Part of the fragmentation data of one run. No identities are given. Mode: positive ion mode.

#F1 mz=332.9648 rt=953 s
[166.986,100] / [332.965,39] / [165.079,12] / [168.021,7] /
[166.082,6] / [165.978,6] / [167.990,4]

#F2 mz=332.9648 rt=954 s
[166.986,100] / [332.965,42] / [165.079,14] / [168.021,9] /
[166.082,7] / [165.978,6] / [167.990,4] / [182.037,3]

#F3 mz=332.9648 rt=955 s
[166.986,100] / [332.965,43] / [165.079,14] / [168.022,8] /
[166.082,7] / [165.978,6] / [167.990,3]

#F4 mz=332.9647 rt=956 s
[166.986,100] / [332.965,44] / [165.079,15] / [168.021,8] /
[166.082,8] / [165.978,6] / [167.990,4]

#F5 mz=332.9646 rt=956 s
[166.986,100] / [332.965,81] / [165.079,17] / [166.083,8] /
[168.022,5] / [165.978,5] / [257.021,4] / [167.989,4]

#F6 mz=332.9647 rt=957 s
[166.986,100] / [332.965,86] / [165.079,17] / [166.083,7] /
[168.022,6] / [165.978,5] / [257.021,4] / [167.989,4] /
[182.037,3] / [121.089,3]

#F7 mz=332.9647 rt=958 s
[166.986,100] / [332.965,81] / [165.079,18] / [166.082,8] /
[168.021,7] / [165.978,4] / [257.020,4] / [167.989,3]

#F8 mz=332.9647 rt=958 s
[166.986,100] / [332.965,81] / [165.079,17] / [166.082,8] /
[168.022,6] / [165.979,5] / [257.021,4] / [167.990,3]

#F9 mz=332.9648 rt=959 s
[166.986,100] / [332.965,81] / [165.079,16] / [166.082,8] /
[168.021,5] / [165.978,5] / [167.990,4] / [257.021,4]

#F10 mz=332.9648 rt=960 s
[166.986,100] / [332.965,80] / [165.079,16] / [166.082,9] /
[168.021,6] / [165.978,5] / [257.021,4] / [167.989,3]

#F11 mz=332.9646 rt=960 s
[166.986,100] / [332.965,78] / [165.079,17] / [166.082,9] /
[168.021,6] / [165.978,5] / [257.021,4] / [167.990,4]

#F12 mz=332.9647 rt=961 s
[166.986,100] / [332.965,42] / [165.079,15] / [168.021,7] /
[166.083,7] / [165.978,6] / [167.990,4]

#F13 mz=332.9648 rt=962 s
[166.986,100] / [332.965,41] / [165.079,15] / [168.021,7] /
[166.082,7] / [165.978,6] / [167.990,4] / [257.021,3] /
[197.951,3]

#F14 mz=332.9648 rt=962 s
[166.986,100] / [332.965,83] / [165.079,16] / [166.082,7] /
[168.022,5] / [165.979,5] / [167.990,4] / [257.021,3]

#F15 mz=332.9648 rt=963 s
[166.986,100] / [332.965,40] / [165.079,11] / [166.082,6] /
[165.978,6] / [168.021,6] / [167.990,4] / [257.021,3]

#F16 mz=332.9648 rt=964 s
[166.986,100] / [332.965,41] / [165.079,13] / [166.083,7] /
[165.978,6] / [168.021,5] / [167.990,3]

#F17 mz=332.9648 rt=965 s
[166.986,100] / [332.965,40] / [165.079,14] / [168.021,6] /
[166.083,5] / [165.979,5] / [167.990,4]

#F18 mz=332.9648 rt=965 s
[166.986,100] / [332.965,41] / [165.079,13] / [166.082,6] /
[168.021,6] / [165.979,6] / [167.990,4]

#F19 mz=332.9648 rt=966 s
[166.986,100] / [332.965,39] / [165.079,13] / [166.083,7] /
[165.978,6] / [168.021,5] / [167.990,4]

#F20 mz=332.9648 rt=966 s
[166.986,100] / [332.965,41] / [165.079,12] / [168.021,6] /
[166.083,6] / [165.978,5] / [167.990,4]

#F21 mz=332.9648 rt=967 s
[166.986,100] / [332.965,80] / [165.079,15] / [166.083,7] /
[165.978,5] / [167.990,4] / [168.021,4] / [257.020,4]

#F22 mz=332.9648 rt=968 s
[166.986,100] / [332.965,75] / [165.079,16] / [166.082,7] /
[257.020,5] / [165.978,4] / [167.990,4] / [168.021,4]

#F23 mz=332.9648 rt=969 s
[166.986,100] / [332.965,40] / [165.079,14] / [166.082,7] /
[165.978,6] / [168.022,5] / [167.990,4]

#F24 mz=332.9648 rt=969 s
[166.986,100] / [332.965,42] / [165.079,15] / [166.082,7] /
[165.978,5] / [168.022,4] / [167.990,3]

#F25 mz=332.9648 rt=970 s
[166.986,100] / [332.965,80] / [165.079,18] / [166.082,8] /
[165.978,5] / [167.990,4] / [168.021,4] / [257.020,4]

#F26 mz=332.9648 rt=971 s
[166.986,100] / [332.965,42] / [165.079,16] / [166.082,7] /
[165.978,5] / [168.021,4] / [167.990,4]

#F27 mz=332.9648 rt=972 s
[166.986,100] / [332.965,79] / [165.079,16] / [166.082,7] /
[165.978,5] / [168.022,3] / [167.990,3] / [257.020,3]

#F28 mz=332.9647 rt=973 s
[166.986,100] / [332.965,83] / [165.079,14] / [166.082,7] /
[165.979,5] / [168.021,4] / [167.990,4] / [257.020,3]

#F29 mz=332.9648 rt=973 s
[166.986,100] / [332.965,42] / [165.079,14] / [166.082,6] /
[165.978,5] / [167.990,4] / [168.021,4]

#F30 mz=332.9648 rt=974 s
[166.986,100] / [332.965,42] / [165.079,14] / [166.082,7] /
[165.978,5] / [167.989,4] / [168.021,4]

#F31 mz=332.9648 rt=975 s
[166.986,100] / [332.965,84] / [165.079,17] / [166.083,8] /
[165.978,4] / [257.021,4] / [167.990,4] / [168.021,3]

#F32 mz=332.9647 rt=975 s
[166.986,100] / [332.965,38] / [165.079,14] / [166.082,6] /
[165.978,6] / [167.989,5] / [168.021,4]

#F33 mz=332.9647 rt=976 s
[166.986,100] / [332.965,83] / [165.079,18] / [166.082,9] /
[165.978,6] / [167.989,4] / [257.021,4]

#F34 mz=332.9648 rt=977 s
[166.986,100] / [332.965,75] / [165.079,16] / [166.083,8] /
[165.978,5] / [167.990,4] / [257.021,4]

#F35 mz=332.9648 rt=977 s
[166.986,100] / [332.965,79] / [165.079,18] / [166.082,8] /
[165.978,6] / [167.989,3]

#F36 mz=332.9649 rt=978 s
[166.986,100] / [332.965,76] / [165.079,17] / [166.082,9] /
[165.978,5] / [167.990,4] / [257.021,3]

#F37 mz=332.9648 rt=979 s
[166.986,100] / [332.965,40] / [165.079,15] / [166.083,7] /
[165.978,5] / [167.990,4] / [168.021,3]

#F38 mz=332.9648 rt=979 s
[166.986,100] / [332.965,39] / [165.079,12] / [166.083,6] /
[165.978,5] / [167.990,3]

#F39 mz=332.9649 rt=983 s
[166.986,100] / [332.965,83] / [165.079,20] / [166.082,9] /
[165.978,5] / [167.990,4] / [257.021,3] / [121.089,3]

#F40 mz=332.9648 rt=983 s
[166.986,100] / [332.965,40] / [165.079,16] / [166.082,7] /
[165.978,5] / [167.990,4]

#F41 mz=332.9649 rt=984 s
[166.986,100] / [332.965,81] / [165.079,17] / [166.082,7] /
[165.979,5] / [167.990,3] / [257.020,3]

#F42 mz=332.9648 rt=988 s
[166.986,100] / [332.965,84] / [165.079,17] / [166.083,8] /
[165.978,5] / [167.990,4] / [257.020,4]

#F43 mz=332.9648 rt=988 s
[166.986,100] / [332.965,84] / [165.079,15] / [166.083,7] /
[165.978,5] / [167.990,5] / [257.021,4]

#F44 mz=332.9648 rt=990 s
[166.986,100] / [332.965,39] / [165.079,14] / [166.082,6] /
[165.978,6] / [167.989,4]

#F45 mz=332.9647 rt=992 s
[166.986,100] / [332.965,78] / [165.079,16] / [166.082,7] /
[165.978,5] / [167.990,4] / [257.021,3] / [164.071,3]

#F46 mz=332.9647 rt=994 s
[166.986,100] / [332.965,40] / [165.079,14] / [166.082,7] /
[165.978,6] / [167.989,4]

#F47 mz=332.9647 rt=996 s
[166.986,100] / [332.965,79] / [165.079,16] / [166.082,8] /
[165.978,6] / [167.989,4] / [257.021,3]

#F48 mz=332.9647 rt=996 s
[166.986,100] / [332.965,78] / [165.079,17] / [166.082,9] /
[165.978,5] / [167.990,5] / [257.021,3]

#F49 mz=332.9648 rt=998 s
[166.986,100] / [332.965,81] / [165.079,18] / [166.082,8] /
[257.021,4] / [167.989,4] / [165.978,4]

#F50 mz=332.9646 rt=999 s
[166.986,100] / [332.965,83] / [165.079,18] / [166.083,8] /
[165.978,5] / [167.989,4] / [257.021,3]

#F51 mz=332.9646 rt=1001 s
[166.986,100] / [332.965,83] / [165.079,20] / [166.082,9] /
[165.978,5] / [257.020,4] / [167.989,4]

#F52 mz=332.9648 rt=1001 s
[166.986,100] / [332.965,42] / [165.079,17] / [166.083,8] /
[165.978,6] / [167.990,4]

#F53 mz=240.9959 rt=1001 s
[88.022,100] / [119.994,63]

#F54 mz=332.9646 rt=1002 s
[166.986,100] / [332.965,81] / [165.079,17] / [166.082,8] /
[165.978,5] / [167.990,3] / [257.020,3]

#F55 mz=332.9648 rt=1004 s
[166.986,100] / [332.965,84] / [165.079,18] / [166.083,9] /
[165.978,4] / [167.989,4] / [257.020,4] / [121.089,3]

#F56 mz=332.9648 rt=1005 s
[166.986,100] / [332.965,40] / [165.079,14] / [166.082,7] /
[165.978,5] / [167.990,5]

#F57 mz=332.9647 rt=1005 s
[166.986,100] / [332.965,42] / [165.079,14] / [165.979,5] /
[166.083,5] / [167.990,4]

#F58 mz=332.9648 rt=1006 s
[166.986,100] / [332.965,41] / [165.079,15] / [166.082,7] /
[165.978,6] / [167.990,4]

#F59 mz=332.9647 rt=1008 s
[166.986,100] / [332.965,42] / [165.079,15] / [166.082,7] /
[165.978,5] / [167.990,4]

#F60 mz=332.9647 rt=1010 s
[166.986,100] / [332.965,82] / [165.079,16] / [166.082,7] /
[165.978,4] / [257.021,4] / [167.990,4]

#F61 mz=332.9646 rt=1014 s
[166.986,100] / [332.965,80] / [165.079,16] / [166.082,7] /
[165.978,5] / [167.989,5] / [257.020,3]

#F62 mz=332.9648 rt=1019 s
[166.986,100] / [332.965,41] / [165.079,16] / [166.082,8] /
[165.978,6] / [167.989,4]

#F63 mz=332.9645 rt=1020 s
[166.986,100] / [332.965,85] / [165.079,16] / [166.082,8] /
[165.978,5] / [257.020,4] / [167.989,4]

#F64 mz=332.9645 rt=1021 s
[166.986,100] / [332.965,80] / [165.079,16] / [166.082,8] /
[165.978,4] / [167.990,4] / [257.020,3]

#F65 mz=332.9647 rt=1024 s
[166.986,100] / [332.965,40] / [165.079,15] / [166.082,6] /
[165.978,5] / [167.990,4]

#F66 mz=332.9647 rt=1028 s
[166.986,100] / [332.965,40] / [165.079,15] / [166.082,7] /
[165.978,6] / [167.989,4]

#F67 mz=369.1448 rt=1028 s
[166.087,100] / [204.066,50] / [151.063,14] / [167.090,5]

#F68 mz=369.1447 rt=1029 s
[166.087,100] / [204.066,51] / [151.063,13] / [167.090,4]

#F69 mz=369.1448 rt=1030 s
[166.087,100] / [204.066,50] / [151.063,14] / [167.090,5]

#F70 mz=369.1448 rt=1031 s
[166.087,100] / [204.066,52] / [151.063,13] / [167.090,4]

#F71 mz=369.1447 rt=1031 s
[166.087,100] / [204.066,44] / [151.063,13] / [167.090,4]

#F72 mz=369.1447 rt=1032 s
[166.087,100] / [204.066,52] / [151.063,13] / [167.090,4]

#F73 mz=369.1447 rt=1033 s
[166.087,100] / [204.066,50] / [151.063,14] / [167.090,5]

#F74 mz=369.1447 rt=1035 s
[166.087,100] / [204.066,52] / [151.063,13] / [167.090,5]

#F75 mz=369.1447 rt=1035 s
[166.087,100] / [204.066,50] / [151.063,14] / [167.090,5]

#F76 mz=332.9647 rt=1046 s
[166.986,100] / [332.965,41] / [165.079,15] / [166.082,7] /
[165.979,5] / [167.990,4]

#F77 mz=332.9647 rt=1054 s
[166.986,100] / [332.965,38] / [165.079,12] / [166.083,5] /
[165.978,5] / [167.990,4]

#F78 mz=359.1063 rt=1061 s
[148.076,100] / [88.022,12] / [151.966,12] / [149.080,5]

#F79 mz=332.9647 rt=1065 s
[166.986,100] / [332.965,43] / [165.079,13] / [166.082,7] /
[165.978,5] / [167.990,4] / [257.021,3]

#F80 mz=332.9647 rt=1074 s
[166.986,100] / [332.965,38] / [165.079,13] / [165.978,5] /
[166.083,5] / [182.027,4] / [167.989,4] / [315.081,3]

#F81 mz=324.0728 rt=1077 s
[236.020,100] / [71.050,78] / [166.087,37] / [158.154,11] /
[254.031,6] / [237.023,5] / [167.090,5]

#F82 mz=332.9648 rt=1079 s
[166.986,100] / [332.965,43] / [165.079,13] / [165.979,6] /
[166.083,5] / [167.990,4] / [257.020,4] / [315.080,4]

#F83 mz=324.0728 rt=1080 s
[236.020,100] / [71.050,78] / [166.087,45] / [158.154,12] /
[237.024,7] / [167.090,6] / [254.031,5]

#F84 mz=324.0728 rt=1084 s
[236.020,100] / [71.050,72] / [166.087,45] / [158.154,13] /
[237.024,7] / [254.031,6] / [167.090,5]

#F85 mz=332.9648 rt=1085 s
[166.986,100] / [332.965,44] / [165.079,12] / [165.978,6] /
[166.082,5] / [167.989,4] / [315.080,3]

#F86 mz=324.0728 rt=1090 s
[236.020,100] / [71.050,79] / [166.087,31] / [158.154,10] /
[237.023,7] / [254.030,6] / [167.090,4]

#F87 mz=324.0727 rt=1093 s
[236.020,100] / [71.050,75] / [166.087,35] / [237.023,9] /
[158.154,9] / [254.030,5] / [167.090,4] / [176.053,3]

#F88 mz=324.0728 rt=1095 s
[236.020,100] / [71.050,75] / [166.087,30] / [158.154,8] /
[237.023,7] / [254.030,7] / [167.090,4] / [176.054,3]

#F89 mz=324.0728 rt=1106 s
[236.020,100] / [71.050,71] / [166.087,24] / [237.023,8] /
[158.154,6] / [254.030,6] / [167.090,3]

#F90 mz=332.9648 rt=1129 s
[166.986,100] / [332.965,40] / [165.079,12] / [166.082,6] /
[165.978,5] / [167.989,4]

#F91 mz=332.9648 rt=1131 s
[166.986,100] / [332.965,40] / [165.079,12] / [165.978,6] /
[166.082,6] / [167.989,4]

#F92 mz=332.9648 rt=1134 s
[166.986,100] / [332.965,42] / [165.079,13] / [166.082,6] /
[165.978,5] / [167.990,4]

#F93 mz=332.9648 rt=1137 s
[166.986,100] / [332.965,41] / [165.079,12] / [166.082,5] /
[165.979,5] / [167.989,4]

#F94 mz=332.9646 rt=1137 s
[166.986,100] / [332.965,44] / [165.079,11] / [165.979,6] /
[166.082,5] / [167.990,3]

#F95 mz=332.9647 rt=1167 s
[166.986,100] / [332.965,41] / [165.079,11] / [165.978,5] /
[166.083,4] / [167.989,4]

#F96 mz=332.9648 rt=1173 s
[166.986,100] / [332.965,43] / [165.079,10] / [165.978,6] /
[166.082,5] / [167.989,4]

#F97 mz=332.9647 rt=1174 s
[166.986,100] / [332.965,35] / [165.079,10] / [165.978,6] /
[166.082,5] / [167.990,4]

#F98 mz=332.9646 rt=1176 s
[166.986,100] / [332.965,42] / [165.079,11] / [165.978,5] /
[166.082,5] / [167.989,4] / [134.060,3]

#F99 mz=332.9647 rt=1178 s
[166.986,100] / [332.965,41] / [165.079,10] / [165.978,6] /
[166.082,5] / [167.990,4]

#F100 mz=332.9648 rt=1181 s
[166.986,100] / [332.965,41] / [165.079,11] / [165.978,6] /
[166.082,5] / [167.990,4]

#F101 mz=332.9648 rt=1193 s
[166.986,100] / [332.965,45] / [165.079,11] / [165.978,6] /
[166.083,4] / [167.989,4]

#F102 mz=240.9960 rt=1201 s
[88.022,100] / [119.994,64] / [167.994,10] / [222.041,10] /
[72.045,4]

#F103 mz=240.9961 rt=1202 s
[88.022,100] / [119.994,66] / [167.994,12] / [222.041,11] /
[72.045,3]

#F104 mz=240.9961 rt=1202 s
[88.022,100] / [119.994,61] / [167.994,11] / [222.041,9] /
[72.045,4]

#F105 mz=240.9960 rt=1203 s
[88.022,100] / [119.994,65] / [167.994,12] / [222.041,11] /
[72.045,3]

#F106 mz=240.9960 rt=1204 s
[88.022,100] / [119.994,66] / [167.994,14] / [222.041,11] /
[72.045,4] / [223.044,3]

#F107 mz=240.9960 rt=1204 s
[88.022,100] / [119.994,63] / [167.994,16] / [222.041,15] /
[223.044,4] / [72.045,3]

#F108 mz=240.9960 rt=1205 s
[88.022,100] / [119.994,66] / [167.994,15] / [222.041,14] /
[72.045,4] / [223.044,4]

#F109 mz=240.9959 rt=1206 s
[88.022,100] / [119.994,63] / [167.994,16] / [222.041,13] /
[72.045,3] / [223.044,3]

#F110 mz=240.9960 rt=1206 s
[88.022,100] / [119.994,65] / [167.994,14] / [222.041,13] /
[72.045,3] / [223.045,3]

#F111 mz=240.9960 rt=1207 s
[88.022,100] / [119.994,64] / [167.994,13] / [222.041,11] /
[223.044,3] / [72.045,3]

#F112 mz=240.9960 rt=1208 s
[88.022,100] / [119.994,65] / [167.994,15] / [222.041,13] /
[72.045,4] / [223.044,3]

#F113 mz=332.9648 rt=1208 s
[166.986,100] / [332.965,47] / [165.079,10] / [165.978,6] /
[167.990,4] / [166.082,4] / [257.021,3]

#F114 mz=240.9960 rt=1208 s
[88.022,100] / [119.994,64] / [167.994,15] / [222.041,13] /
[223.044,4] / [72.045,3]

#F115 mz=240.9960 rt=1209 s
[88.022,100] / [119.994,62] / [167.994,16] / [222.041,12] /
[72.045,4] / [223.044,3]

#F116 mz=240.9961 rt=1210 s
[88.022,100] / [119.994,64] / [167.994,16] / [222.041,13] /
[72.045,3] / [223.044,3]

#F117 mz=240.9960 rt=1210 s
[88.022,100] / [119.994,67] / [167.994,14] / [222.041,14] /
[223.045,4] / [72.045,4]

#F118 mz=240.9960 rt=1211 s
[88.022,100] / [119.994,63] / [167.994,16] / [222.041,15] /
[72.045,4] / [223.044,4]

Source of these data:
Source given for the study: environmental samples
Method: hydroxyl derivatization
Study: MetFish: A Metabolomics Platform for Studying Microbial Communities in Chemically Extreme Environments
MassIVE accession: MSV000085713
